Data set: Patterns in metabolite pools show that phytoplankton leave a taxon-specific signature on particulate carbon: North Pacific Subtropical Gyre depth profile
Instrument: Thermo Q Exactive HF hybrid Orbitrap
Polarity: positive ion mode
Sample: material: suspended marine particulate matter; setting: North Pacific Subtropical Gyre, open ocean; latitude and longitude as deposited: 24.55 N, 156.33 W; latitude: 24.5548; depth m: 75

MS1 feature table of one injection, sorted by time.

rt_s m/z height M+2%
591 186.956 2.5e5 -
591 111.519 2.3e5 -
591 174.954 2.2e5 -
591 110.519 2.1e5 -
591 146.980 1.9e5 -
591 95.044 1.9e5 -
591 215.983 1.8e5 -
591 197.993 1.6e5 -
591 98.014 1.4e5 -
591 133.530 1.4e5 -
591 180.990 1.4e5 -
591 180.073 1.3e5 -
591 207.018 1.1e5 -
591 141.959 1.0e5 -
591 212.986 9.1e4 -
591 292.163 8.4e4 -
591 114.017 8.4e4 -
591 115.964 8.1e4 -
591 130.967 6.2e4 -
591 99.014 5.2e4 -
591 200.989 4.4e4 -
591 183.986 3.9e4 -
591 170.961 3.7e4 -
591 214.983 3.3e4 -
592 289.180 6.2e4 -
592 267.172 2.9e5 -
593 91.030 6.6e4 -
593 216.096 4.0e4 -
593 185.024 3.8e4 -
593 144.982 4.5e5 -
593 128.951 4.1e5 -
593 138.996 4.0e5 -
593 132.531 3.7e5 -
593 183.010 2.7e5 -
593 153.011 2.2e5 -
593 155.991 2.1e5 -
593 227.983 2.1e5 -
593 184.986 2.1e5 -
593 215.980 2.0e5 -
593 111.522 1.9e5 -
